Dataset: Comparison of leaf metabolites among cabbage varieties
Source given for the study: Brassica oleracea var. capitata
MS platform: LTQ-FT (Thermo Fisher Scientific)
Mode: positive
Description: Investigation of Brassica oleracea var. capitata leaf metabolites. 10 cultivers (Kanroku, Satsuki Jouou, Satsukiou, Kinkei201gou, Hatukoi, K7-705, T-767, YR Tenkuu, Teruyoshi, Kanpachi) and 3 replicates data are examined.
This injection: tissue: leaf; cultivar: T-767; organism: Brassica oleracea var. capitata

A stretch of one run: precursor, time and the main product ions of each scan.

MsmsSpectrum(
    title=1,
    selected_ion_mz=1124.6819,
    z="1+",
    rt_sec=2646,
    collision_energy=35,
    masses=[1066.6393, 1065.6771, 1106.6267, 1105.7651, 995.6172, 1096.6116, 1038.7043, 994.5494],
    heights=[100, 38, 23, 10, 7, 4, 3, 3]
)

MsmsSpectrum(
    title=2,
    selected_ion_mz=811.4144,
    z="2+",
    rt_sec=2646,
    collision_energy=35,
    masses=[736.6086, 680.1569, 737.4791, 788.2188, 1164.5647, 666.1229, 722.6971, 1165.5547, 681.0013, 801.8437, 1066.5286, 1065.4913, 1221.5687, 793.6141, 1222.5959, 727.7002, 994.3782, 788.8831],
    heights=[100, 42, 21, 19, 13, 12, 12, 11, 10, 6, 6, 5, 5, 5, 4, 4, 4, 4]
)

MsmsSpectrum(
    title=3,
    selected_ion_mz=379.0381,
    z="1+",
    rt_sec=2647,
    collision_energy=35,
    masses=[310.9738, 309.9715],
    heights=[100, 27]
)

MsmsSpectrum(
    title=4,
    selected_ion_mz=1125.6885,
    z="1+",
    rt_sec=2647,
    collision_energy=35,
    masses=[1067.6248, 1066.5955, 1107.6340, 1106.6016, 995.6337, 996.6553, 1038.7738, 1097.6548, 1039.6520, 1096.5626, 864.5549],
    heights=[100, 88, 26, 21, 7, 6, 4, 3, 3, 3, 2]
)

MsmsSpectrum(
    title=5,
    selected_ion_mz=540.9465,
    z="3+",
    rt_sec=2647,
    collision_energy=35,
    masses=[736.7729, 491.3196, 327.1411, 525.7761, 460.6212, 509.3755, 476.0389, 523.0828, 520.1949, 522.1711, 611.4786, 461.4016, 195.3519, 626.4697, 449.1201, 453.8425, 267.4100, 364.4037],
    heights=[100, 19, 11, 8, 7, 7, 6, 5, 5, 5, 4, 4, 3, 3, 3, 3, 3, 3]
)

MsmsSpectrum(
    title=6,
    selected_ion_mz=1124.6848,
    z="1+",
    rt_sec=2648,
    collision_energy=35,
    masses=[1066.6194, 1065.6532, 1106.6187, 1105.6189, 995.6893, 994.6008, 1038.6240, 1096.6499, 1037.7394, 1095.6317],
    heights=[100, 65, 23, 15, 7, 6, 4, 4, 3, 2]
)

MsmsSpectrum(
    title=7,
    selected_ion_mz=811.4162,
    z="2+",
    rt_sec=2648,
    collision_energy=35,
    masses=[736.6199, 680.1304, 737.4427, 788.1694, 1164.5554, 722.7562, 681.0248, 1165.6146, 666.0790, 793.4816, 1065.5610, 1222.5715, 789.0239, 1066.5713, 1221.5879, 1166.6041, 666.9518, 727.6906],
    heights=[100, 54, 24, 19, 15, 13, 13, 12, 11, 10, 6, 6, 6, 6, 5, 5, 4, 4]
)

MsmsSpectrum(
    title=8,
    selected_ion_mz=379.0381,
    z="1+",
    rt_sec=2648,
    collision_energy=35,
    masses=[311.0728, 310.0033],
    heights=[100, 31]
)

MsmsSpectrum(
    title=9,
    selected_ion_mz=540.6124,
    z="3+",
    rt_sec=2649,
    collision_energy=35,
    masses=[327.2847, 460.2551, 522.9409, 534.7075, 470.5756, 407.3948, 297.9487, 341.0110, 449.5775, 497.1067, 376.3607, 456.3759, 522.3161, 313.3518, 181.1645, 283.3532, 461.3186, 426.4779],
    heights=[100, 83, 61, 42, 39, 35, 31, 28, 28, 27, 27, 26, 26, 22, 20, 19, 19, 18]
)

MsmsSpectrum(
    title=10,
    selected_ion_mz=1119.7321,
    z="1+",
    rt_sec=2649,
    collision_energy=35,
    masses=[1008.5920, 1074.9502, 1091.4709, 1092.3337, 866.6593, 924.3859, 795.4234, 820.7228, 895.3705, 828.6412, 1075.6404, 763.9422, 991.3762, 521.6201, 802.0719, 909.9272, 595.5613, 897.0040],
    heights=[100, 68, 57, 55, 45, 39, 39, 37, 37, 36, 34, 33, 33, 31, 29, 21, 21, 20]
)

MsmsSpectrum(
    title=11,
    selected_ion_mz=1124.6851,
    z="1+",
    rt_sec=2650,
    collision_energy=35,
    masses=[1066.6027, 1065.6216, 1106.6842, 1105.7051, 994.5815, 995.5857, 1038.5686, 1096.7874, 1095.6289, 864.4562, 1037.6357],
    heights=[100, 81, 26, 19, 8, 7, 4, 4, 2, 2, 2]
)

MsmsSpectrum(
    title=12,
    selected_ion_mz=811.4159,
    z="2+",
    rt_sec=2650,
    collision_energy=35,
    masses=[736.6762, 680.0732, 737.4669, 788.5479, 1164.5481, 1165.5680, 723.0911, 680.9807, 666.5253, 665.8551, 722.4755, 1066.4882, 793.9968, 787.8830, 1221.5951, 793.2433, 801.7117, 1065.5518],
    heights=[100, 46, 22, 19, 15, 11, 11, 11, 10, 8, 7, 7, 7, 7, 6, 6, 6, 5]
)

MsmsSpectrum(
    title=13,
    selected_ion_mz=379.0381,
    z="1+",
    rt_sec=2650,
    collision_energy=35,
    masses=[311.0187, 310.1240],
    heights=[100, 39]
)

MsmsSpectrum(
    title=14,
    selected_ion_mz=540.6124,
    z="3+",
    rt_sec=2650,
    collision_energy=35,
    masses=[736.5605, 470.8151, 659.2763, 525.3505, 199.2023, 680.7343, 184.1790, 491.2947, 808.2765, 496.1278, 461.3314, 936.0639, 197.2540, 440.1918, 435.2567, 505.2703, 177.1217, 342.5613],
    heights=[100, 28, 21, 20, 16, 15, 13, 13, 11, 7, 7, 5, 5, 5, 4, 4, 4, 3]
)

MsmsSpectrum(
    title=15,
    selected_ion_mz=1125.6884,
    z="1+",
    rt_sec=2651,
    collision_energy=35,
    masses=[1067.6309, 1066.6185, 1107.6791, 1106.6353, 995.6982, 996.6562, 1097.7454, 1039.6523, 1038.5837, 1096.6499],
    heights=[100, 78, 23, 18, 5, 5, 4, 4, 3, 3]
)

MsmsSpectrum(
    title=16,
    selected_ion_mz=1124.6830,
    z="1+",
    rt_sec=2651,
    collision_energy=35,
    masses=[1066.6145, 1065.5947, 1106.6631, 1105.6777, 995.5782, 994.6096, 1096.6343, 1038.6190, 1095.6893, 864.4846, 1037.6340],
    heights=[100, 81, 24, 19, 7, 6, 4, 3, 3, 2, 2]
)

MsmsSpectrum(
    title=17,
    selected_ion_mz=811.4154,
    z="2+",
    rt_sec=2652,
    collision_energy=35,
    masses=[736.6124, 680.4598, 679.8505, 737.4490, 788.1226, 1164.5000, 722.6605, 1165.5604, 666.4710, 1065.5393, 793.2363, 801.6929, 1221.6110, 665.8151, 1222.5496, 1166.5704, 727.6036, 788.9124],
    heights=[100, 31, 22, 21, 14, 14, 12, 11, 8, 8, 7, 7, 5, 5, 5, 5, 5, 5]
)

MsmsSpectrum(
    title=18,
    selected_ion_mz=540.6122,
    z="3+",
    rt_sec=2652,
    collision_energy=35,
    masses=[327.2897, 485.2073, 523.2798, 213.1473, 359.5249, 508.3574, 341.3562, 448.2401, 512.9777, 428.0384, 387.1989, 522.5801, 736.5185, 253.6096, 496.2391, 509.2408, 250.9523, 460.1047],
    heights=[100, 79, 72, 66, 66, 57, 56, 46, 40, 39, 38, 37, 34, 33, 32, 28, 28, 25]
)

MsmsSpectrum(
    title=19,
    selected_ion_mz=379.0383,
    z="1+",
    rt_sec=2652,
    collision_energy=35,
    masses=[310.9814, 309.9865],
    heights=[100, 31]
)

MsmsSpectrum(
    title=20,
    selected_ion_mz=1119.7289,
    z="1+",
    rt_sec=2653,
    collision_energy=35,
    masses=[1091.8027, 877.8248, 1101.6633, 1107.3499, 574.3943, 720.6024, 1042.3887, 1031.9807, 920.5927, 767.7292, 1020.5061, 770.3297, 910.5026, 610.3621, 758.5650, 1089.5702, 972.4141, 876.4669],
    heights=[100, 41, 32, 30, 27, 25, 22, 20, 19, 17, 16, 15, 15, 14, 13, 13, 8, 6]
)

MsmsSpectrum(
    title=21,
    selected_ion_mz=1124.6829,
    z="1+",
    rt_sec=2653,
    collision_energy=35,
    masses=[1066.6436, 1065.6677, 1106.6184, 1105.6184, 994.5289, 995.5400, 1038.6604, 1096.6133, 1095.5934, 864.5117, 1037.6165, 863.4629],
    heights=[100, 73, 23, 16, 7, 6, 4, 4, 2, 2, 2, 2]
)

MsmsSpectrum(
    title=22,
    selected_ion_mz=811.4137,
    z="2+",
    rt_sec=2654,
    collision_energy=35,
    masses=[736.6379, 680.0768, 788.1219, 737.4540, 722.6694, 1164.5403, 1165.5721, 680.9910, 793.2535, 1221.5159, 666.5748, 665.8846, 1065.4622, 794.0267, 994.4310, 1222.4341, 727.6518, 1066.5195],
    heights=[100, 43, 19, 19, 14, 13, 11, 10, 8, 7, 7, 6, 6, 5, 5, 4, 4, 4]
)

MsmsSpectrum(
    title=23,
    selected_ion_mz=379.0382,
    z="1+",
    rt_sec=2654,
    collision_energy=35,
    masses=[310.9650, 309.9709],
    heights=[100, 29]
)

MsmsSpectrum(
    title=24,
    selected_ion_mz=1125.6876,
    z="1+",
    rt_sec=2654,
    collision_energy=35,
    masses=[1067.6145, 1066.5614, 1107.6360, 1106.6476, 996.6025, 995.6064, 1097.6544, 1039.6400, 1096.6547, 1038.7469],
    heights=[100, 71, 24, 14, 7, 5, 3, 3, 3, 2]
)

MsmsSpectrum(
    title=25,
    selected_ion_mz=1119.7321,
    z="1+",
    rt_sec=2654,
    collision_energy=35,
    masses=[878.0160, 1091.7456, 1009.2583, 962.5840, 1075.7285, 988.4070, 846.3367, 948.3096, 914.7500, 799.7710, 796.4534, 1085.5063, 492.2966, 768.7489, 649.3732, 920.7075, 910.6862, 486.1547],
    heights=[100, 87, 37, 36, 34, 32, 28, 28, 26, 26, 25, 24, 19, 18, 18, 17, 17, 16]
)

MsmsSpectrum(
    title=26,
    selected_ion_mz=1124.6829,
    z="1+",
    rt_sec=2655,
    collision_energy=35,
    masses=[1066.6160, 1065.6307, 1106.6113, 1105.6500, 995.6254, 994.5770, 1096.6592, 1038.7205, 1095.6239, 1037.6226, 863.4142],
    heights=[100, 91, 25, 22, 6, 6, 4, 4, 4, 3, 2]
)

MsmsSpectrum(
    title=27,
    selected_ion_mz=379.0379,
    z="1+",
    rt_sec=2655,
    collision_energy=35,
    masses=[311.0502, 309.9799],
    heights=[100, 31]
)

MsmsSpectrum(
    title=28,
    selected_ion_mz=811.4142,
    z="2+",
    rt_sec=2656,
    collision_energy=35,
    masses=[736.6635, 680.5090, 679.8374, 788.1868, 737.4705, 1164.5427, 666.1473, 722.7548, 1165.5651, 1065.5168, 794.0303, 1222.6077, 793.1754, 1221.5837, 1066.5537, 994.5107, 789.0940, 801.7315],
    heights=[100, 34, 25, 18, 15, 14, 13, 12, 11, 6, 6, 5, 5, 5, 4, 4, 4, 3]
)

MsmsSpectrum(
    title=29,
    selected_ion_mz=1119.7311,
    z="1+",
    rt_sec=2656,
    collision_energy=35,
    masses=[1091.8256, 1075.5588, 1061.6071, 935.4071, 779.3276, 1008.5188, 686.5375, 525.8486, 733.7292, 904.2887, 1023.6980, 643.2889, 1048.4873, 1103.0525, 666.6154, 922.5479, 1076.3038, 722.5370],
    heights=[100, 58, 55, 37, 33, 33, 28, 24, 22, 21, 21, 21, 21, 20, 18, 18, 16, 16]
)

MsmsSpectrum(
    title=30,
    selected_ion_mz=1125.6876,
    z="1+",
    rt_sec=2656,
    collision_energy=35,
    masses=[1067.6506, 1066.8054, 1107.7056, 1106.6212, 1066.0419, 996.5798, 995.5419, 1097.6685, 1096.6796, 1038.8378, 1039.6387, 864.5056],
    heights=[100, 98, 30, 20, 18, 7, 7, 5, 3, 3, 3, 2]
)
